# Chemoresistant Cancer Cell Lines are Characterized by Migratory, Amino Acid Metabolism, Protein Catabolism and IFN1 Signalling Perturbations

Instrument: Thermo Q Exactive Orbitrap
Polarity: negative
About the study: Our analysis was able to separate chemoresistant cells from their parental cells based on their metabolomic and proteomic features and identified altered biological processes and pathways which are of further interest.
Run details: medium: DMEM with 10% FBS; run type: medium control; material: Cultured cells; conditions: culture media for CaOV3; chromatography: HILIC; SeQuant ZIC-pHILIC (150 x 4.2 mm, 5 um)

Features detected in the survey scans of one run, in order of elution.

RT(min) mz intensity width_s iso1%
13.72 137.9863 3.2e5 23 -
13.74 192.0875 5.5e5 15 -
13.74 301.7323 2.5e5 21 -
13.75 361.1347 1.5e6 12 17
13.75 325.0943 2.4e5 10 -
13.77 282.1190 1.4e6 16 -
13.77 360.1504 1.1e6 13 -
13.77 317.1086 8.0e5 12 -
13.77 316.1143 3.1e5 12 -
13.78 368.1264 1.1e6 13 -
13.78 203.8141 2.6e5 13 -
13.78 244.9914 2.3e5 15 -
13.78 123.8971 1.8e5 30 -
13.80 423.0561 2.4e5 9 -
13.80 275.9699 2.2e5 15 -
13.80 478.6239 1.8e5 25 -
13.81 363.1504 1.1e6 12 20
13.81 318.0955 9.2e5 13 -
13.81 282.9648 2.8e5 21 -
13.81 171.0059 2.6e5 11 -
13.81 219.0451 2.2e5 14 -
13.83 295.0423 6.3e5 25 -
13.83 242.9931 4.6e5 15 -
13.83 361.1542 1.7e5 9 -
13.84 325.6914 2.6e5 106 -
13.84 392.1584 2.1e5 15 -
13.86 278.9697 1.9e6 18 -
13.86 370.1413 1.4e6 13 -
13.86 243.0456 3.3e5 17 -
13.86 129.0190 2.5e5 15 -
13.86 207.0678 1.9e5 14 -
13.87 280.9673 1.6e6 17 -
13.87 244.0669 1.2e6 17 -
13.87 217.0479 5.4e5 16 -
13.87 347.1187 2.7e5 11 -
13.87 285.0451 2.3e5 18 -
13.89 203.0534 1.5e6 15 -
13.90 247.7833 2.3e5 46 -
13.90 139.9505 1.7e5 14 -
13.92 267.7474 2.7e5 33 -
13.92 173.0452 1.9e5 34 -
13.92 299.7635 1.8e5 4 -
13.93 489.1930 6.3e5 13 -
13.93 549.1837 3.7e5 9 -
13.93 130.0920 1.9e5 30 -
13.95 187.0721 3.7e5 14 -
13.95 369.0338 2.7e5 13 -
13.96 121.0292 2.2e5 54 -
13.96 389.0867 2.1e5 15 -
13.98 405.0122 2.9e5 11 -
13.98 407.0965 2.8e5 13 -
13.98 511.1747 2.8e5 14 -
13.98 157.1231 1.8e5 27 -
13.98 145.0616 1.7e5 28 -
14.00 205.8674 2.2e5 7 -
14.01 329.0962 6.5e5 15 -
14.01 615.2355 2.7e5 10 -
14.03 99.0449 3.7e5 11 -
14.03 247.7833 2.2e5 10 -
14.04 528.4559 9.2e5 13 -
14.04 432.5549 4.2e5 14 -
14.04 205.8002 2.4e5 18 -
14.06 144.9752 6.1e5 40 -
14.06 428.5597 3.6e5 14 -
14.06 196.8315 2.9e5 14 -
14.06 160.8489 2.5e5 25 -
14.06 90.9711 2.3e5 91 -
14.06 205.8578 2.1e5 11 -
14.07 203.8140 2.7e5 10 -
14.07 209.0662 2.1e5 17 -
14.07 232.7391 1.9e5 5 -
14.09 192.8787 1.8e5 15 -
14.10 515.3277 5.5e5 34 -
14.10 118.9333 2.4e5 61 -
14.12 218.7927 9.9e5 81 -
14.12 172.9575 3.3e5 12 -
14.13 312.1300 8.8e5 9 -
14.13 526.4586 5.3e5 14 -
14.13 338.6521 3.4e5 14 -
14.13 214.0331 3.3e5 9 -
14.13 209.9829 2.7e5 9 -
14.13 678.4991 2.5e5 47 -
14.13 434.5529 2.4e5 31 -
14.15 328.6642 1.8e6 16 -
14.15 530.4532 1.1e6 14 -
14.15 532.4508 7.8e5 15 -
14.15 534.4488 4.2e5 14 -
14.15 587.2010 3.1e5 40 -
14.15 280.9497 1.7e5 12 -
14.16 336.6544 1.3e6 15 -
14.16 190.0353 4.4e5 10 -
14.16 170.0432 3.5e5 13 -
14.16 278.7107 3.3e5 45 -
14.16 582.3868 2.4e5 5 -
14.16 741.4993 2.2e5 8 -
14.16 215.8358 1.8e5 18 -
14.18 227.9490 1.1e6 7 -
14.18 278.9520 9.9e5 8 -
14.18 229.9466 7.6e5 7 -
14.19 276.7131 3.9e5 17 -
14.19 189.0764 2.6e5 9 -
14.19 368.1260 2.6e5 5 -
14.19 494.5911 2.6e5 8 -
14.19 300.1191 2.4e5 8 -
14.19 123.8982 2.4e5 8 -
14.19 280.7087 2.2e5 7 -
14.19 169.0978 1.8e5 15 -
14.19 311.7349 1.8e5 9 -
14.21 405.6587 1.2e6 10 -
14.21 399.6650 9.8e5 10 -
14.21 178.8149 5.6e5 8 -
14.21 218.8276 5.4e5 9 -
14.21 490.5952 3.5e5 11 -
14.21 345.1034 3.1e5 8 -
14.21 240.7534 2.6e5 12 -
14.21 307.7605 2.1e5 9 -
14.22 242.0514 1.2e6 10 -
14.22 301.7668 7.0e5 13 -
14.22 375.1134 4.0e5 8 -
14.22 407.6561 3.7e5 9 -
14.22 176.8170 3.4e5 6 -
14.22 308.0991 1.8e5 6 -
14.24 303.7647 1.3e6 12 -
14.24 318.7235 1.0e6 9 -
14.24 283.0906 4.1e5 9 -
14.24 153.0165 3.5e5 14 -
14.24 332.0956 3.4e5 7 -
14.24 298.1138 2.6e5 7 -
14.24 180.8125 2.5e5 9 -
14.24 463.0929 2.2e5 7 -
14.24 224.0534 2.0e5 6 -
14.25 547.1680 6.3e5 22 -
14.25 134.8482 5.2e5 13 -
14.25 212.0535 4.5e5 7 -
14.27 141.0165 7.9e5 14 -
14.27 217.0475 5.6e5 8 -
14.27 229.7905 4.8e5 14 -
14.27 381.1005 3.9e5 18 -
14.27 157.0503 2.4e5 9 -
14.27 283.0293 2.3e5 8 -
14.28 267.9120 8.7e5 6 -
14.28 390.1431 3.1e5 17 -
14.28 269.9097 2.9e5 5 -
14.28 188.0093 2.8e5 5 -
14.28 219.0447 2.1e5 7 -
14.30 265.9141 1.4e6 6 -
14.30 263.9172 1.1e6 5 -
14.30 132.8873 3.4e5 9 -
14.30 285.0949 3.0e5 11 -
14.30 222.8036 2.9e5 11 -
14.30 226.7995 2.2e5 15 -
14.30 103.9986 1.7e5 6 -
14.31 134.8565 7.8e5 8 -
14.31 165.0189 4.9e5 36 -
14.31 201.0377 4.6e5 15 -
14.31 115.0034 3.4e5 15 -
14.31 146.0455 2.2e5 18 -
14.31 173.0449 2.1e5 5 -
14.31 121.0290 2.1e5 6 -
14.33 88.0402 9.4e5 16 -
14.33 215.0716 3.2e5 5 -
14.33 188.0206 2.6e5 6 -
14.34 92.9276 5.7e5 5 -
14.34 85.0293 5.4e5 21 -
14.36 132.8594 6.4e5 20 -
14.36 284.1361 3.4e5 14 -
14.36 95.9800 2.3e5 15 -
14.37 310.1272 1.5e6 8 -
14.37 237.0142 3.4e5 6 -
14.37 417.0773 3.2e5 6 -
14.39 130.0616 1.9e6 13 -
14.39 368.1076 9.6e5 20 -
14.39 125.0241 5.7e5 16 -
14.39 199.1335 2.8e5 22 -
14.39 128.9720 2.3e5 5 -
14.40 149.0451 1.7e6 17 -
14.40 225.0611 6.8e5 15 -
14.40 95.0136 3.9e5 15 -
14.40 277.0330 3.1e5 15 -
14.42 154.0551 3.7e5 9 -
14.42 163.0729 2.5e5 9 -
14.42 215.1190 2.2e5 5 -
14.44 166.0274 5.3e5 11 -
14.45 215.0042 1.7e6 12 -
14.45 134.8825 9.9e5 7 -
14.45 334.1252 8.0e5 25 -
14.45 132.8844 7.8e5 13 -
14.45 217.0637 7.5e5 6 -
14.45 134.8451 6.8e5 9 -
14.45 216.9892 5.0e5 6 -
14.45 293.0099 4.9e5 14 -
14.45 205.9552 2.8e5 5 -
14.45 92.0674 2.3e5 10 -
14.47 166.0385 5.2e5 10 -
14.47 127.0510 4.1e5 11 -
14.47 337.0993 4.0e5 9 -
14.47 212.0202 3.8e5 19 -
14.47 116.9723 3.4e5 18 -
14.48 403.0807 5.7e5 18 -
14.48 287.9287 3.6e5 13 -
14.48 267.0478 3.6e5 8 -
14.51 190.0383 6.9e5 18 -
14.51 329.0755 4.5e5 16 -
14.51 215.1112 2.9e5 11 -
14.51 218.0217 2.8e5 8 -
14.53 214.9980 1.8e6 5 -
14.53 293.0983 1.7e6 14 -
14.53 217.0577 6.2e5 7 -
14.54 298.1138 9.4e5 11 -
14.54 373.0759 6.8e5 16 -
14.54 236.0768 5.4e5 18 -
14.56 194.0459 6.2e5 16 -
14.56 123.0613 5.1e5 16 -
14.56 214.9486 4.7e5 19 -
14.56 253.9483 4.3e5 7 -
14.56 96.9619 4.0e5 8 -
14.57 214.9932 1.5e6 7 -
14.57 246.0566 1.3e6 43 -
14.57 134.8790 8.0e5 30 -
14.57 132.8816 6.7e5 16 -
14.57 132.8485 6.5e5 15 -
14.57 370.0102 3.5e5 5 -
14.59 94.9247 1.1e6 15 -
14.59 195.0099 7.6e5 9 -
14.59 132.8527 6.3e5 24 -
14.59 272.0543 4.1e5 11 -
14.59 306.0763 3.8e5 23 -
14.60 132.8570 1.0e6 26 -
14.60 119.0540 5.2e5 9 -
14.63 134.8757 1.5e6 73 -
14.63 214.9866 5.8e5 13 -
14.63 383.0994 5.6e5 9 -
14.63 96.9768 4.5e5 14 -
14.63 136.8732 4.4e5 8 -
14.65 134.8565 1.2e6 32 -
14.65 375.1138 2.8e5 5 -
14.65 171.8413 2.1e5 6 -
14.66 263.1343 4.9e5 15 -
14.66 215.1139 4.5e5 5 -
14.68 248.0535 5.8e5 14 -
14.68 134.8441 5.8e5 12 -
14.68 96.9626 5.3e5 10 -
14.68 175.0610 3.7e5 13 -
14.71 94.9248 1.4e6 12 -
14.71 144.8694 3.0e5 8 -
14.72 334.1258 3.6e5 6 -
14.74 98.9734 8.7e5 36 -
14.74 217.0639 7.0e5 9 -
14.74 152.8832 3.3e5 12 -
14.74 125.0243 2.4e5 7 -
14.75 272.9913 7.2e5 45 -
14.75 146.8663 3.3e5 8 -
14.78 96.9796 3.6e5 10 -
14.80 96.9623 4.9e5 17 -
14.80 225.0611 4.2e5 7 -
14.82 274.9883 5.0e5 33 -
14.82 199.1334 3.7e5 18 -
14.82 100.9709 2.0e5 5 -
14.83 216.6332 4.4e5 5 -
14.83 96.9219 2.9e5 16 -
14.85 303.9790 3.6e5 9 -
14.86 196.0723 8.2e5 14 -
14.86 134.8858 8.2e5 9 -
14.86 216.9948 7.0e5 28 -
14.86 195.9759 6.5e5 14 -
14.86 132.8875 5.8e5 9 -
14.86 377.0847 5.5e5 14 -
14.86 214.9493 4.8e5 9 -
14.86 96.9809 4.0e5 9 -
14.86 130.9568 3.1e5 9 -
14.88 265.0826 1.8e6 16 -
14.88 323.0351 5.6e5 23 -
14.89 490.3056 6.9e5 25 -
14.89 197.9726 5.3e5 8 -
14.94 132.8547 8.5e5 18 -
14.94 301.9823 3.7e5 11 -
14.95 217.0074 1.8e6 37 -
14.95 313.1128 1.1e6 17 -
14.95 376.0390 5.5e5 20 -
14.95 225.0283 3.8e5 5 -
14.97 301.0527 1.7e6 14 -
14.97 217.0640 1.4e6 8 -
14.97 261.1370 1.3e6 25 -
14.97 217.0010 1.2e6 13 -
14.97 145.0805 1.2e6 7 -
14.97 134.8824 1.1e6 11 -
14.97 216.9892 1.0e6 12 -
14.97 145.0400 8.6e5 10 -
14.97 92.0674 3.8e5 25 -
14.98 388.0215 5.8e5 8 -
15.00 488.3077 1.8e6 26 -
15.00 291.1306 1.2e6 15 -
15.00 134.8512 9.7e5 18 -
15.00 174.0405 9.2e5 13 -
15.00 215.1152 8.2e5 14 -
15.01 269.0875 1.1e6 12 -
15.01 263.1343 8.0e5 12 -
15.01 89.0271 6.3e5 15 -
15.01 278.9277 4.3e5 5 -
15.03 314.0964 8.8e5 15 -
15.03 150.0226 7.0e5 15 -
15.03 327.1297 5.4e5 8 -
15.03 147.0431 5.1e5 5 -
15.03 225.1603 4.3e5 20 -
15.04 145.0733 1.4e6 7 -
15.04 97.9729 1.1e6 71 -
15.04 197.0220 1.0e6 22 -
15.04 152.0721 8.4e5 15 -
15.04 186.0406 6.1e5 12 -
15.06 134.8460 1.2e6 12 -
15.06 714.4766 1.0e6 29 -
15.07 102.0558 9.8e5 14 -
15.07 205.0172 9.5e5 19 -
15.07 134.8790 8.0e5 12 -
15.07 365.2457 5.3e5 38 -
15.07 308.0981 4.8e5 10 -
15.07 125.0242 3.4e5 8 -
15.10 294.0825 1.4e6 12 -
15.12 96.9629 6.2e5 15 -
15.12 372.2217 4.3e5 8 -
15.13 715.4716 9.0e5 24 54
15.13 299.9849 3.3e5 7 -
15.15 134.8734 1.3e6 61 -
15.15 232.7635 9.4e5 20 -
15.15 175.8279 9.0e5 22 -
15.15 214.9880 5.5e5 4 -
15.15 178.8223 4.8e5 13 -
15.15 286.0597 3.2e5 7 -
15.16 204.0039 9.6e5 15 -
15.18 160.0613 5.4e5 13 -
15.18 176.0715 4.5e5 16 -
15.18 262.9756 3.6e5 7 -
15.18 377.0849 2.9e5 21 -
15.18 96.9804 2.9e5 5 -
15.18 354.9851 2.4e5 5 -
15.19 103.9987 2.9e5 8 -
15.19 319.0068 2.6e5 7 -
15.21 234.7608 7.2e5 21 -
15.22 152.8832 2.5e5 6 -
15.24 134.8822 1.5e6 4 -
15.24 132.8844 1.2e6 4 -
15.24 134.8510 9.4e5 5 -
15.24 132.8539 8.0e5 6 -
15.24 132.8479 7.2e5 5 -
15.24 96.9794 6.9e5 23 -
15.24 136.8800 4.8e5 6 -
15.24 145.0333 2.8e5 6 -
15.26 132.8776 1.1e6 10 -
15.26 96.9758 6.1e5 18 -
15.26 256.0933 2.7e5 9 -
15.26 130.9568 2.7e5 6 -
15.26 138.8747 2.6e5 12 -
15.27 191.9856 8.9e5 10 -
15.27 312.0933 5.6e5 8 -
15.27 249.9441 2.4e5 9 -
15.29 158.0401 1.1e6 14 -
15.29 132.8570 1.1e6 20 -
15.29 132.0191 8.3e5 5 -
15.29 96.9630 5.9e5 10 -
15.29 96.9746 4.1e5 12 -
15.29 182.0489 2.3e5 8 -
15.29 233.9376 2.1e5 7 -
15.30 226.0386 1.6e6 9 -
15.30 176.8169 1.3e6 17 -
15.30 180.8125 1.3e6 13 -
15.30 225.0989 1.2e6 16 -
15.30 132.0434 6.4e5 7 -
15.30 235.9358 3.8e5 5 -
15.30 167.8291 2.9e5 8 -
15.30 210.9310 2.9e5 12 -
15.32 214.7827 1.8e6 10 -
15.32 212.7853 7.6e5 9 -
15.32 96.9576 5.5e5 9 -
15.32 133.0273 5.0e5 7 -
15.32 331.0131 4.3e5 8 -
15.32 265.0674 3.9e5 6 -
15.32 247.9470 3.5e5 6 -
15.32 345.0078 3.3e5 5 -
15.32 267.0716 3.1e5 9 -
15.32 98.9779 2.8e5 17 -
15.32 182.8102 2.8e5 5 -
15.32 309.0318 2.3e5 6 -
15.33 216.7800 1.6e6 9 -
15.33 134.8476 1.1e6 5 -
15.33 134.8856 1.1e6 7 -
15.33 98.9732 9.3e5 14 -
15.33 132.8505 8.9e5 5 -
15.33 132.8876 8.3e5 7 -
15.33 218.7778 8.3e5 10 -
15.33 213.9540 6.0e5 7 -
15.33 168.0065 5.5e5 11 -
15.33 96.9819 5.2e5 6 -
15.33 142.9168 3.5e5 9 -
15.33 193.0350 2.8e5 8 -
15.33 98.9553 2.4e5 6 -
15.33 220.7758 2.3e5 5 -
15.35 114.0194 1.7e6 10 -
15.35 208.9341 6.9e5 14 -
15.35 211.9560 6.1e5 9 -
15.36 132.0199 6.9e5 6 -
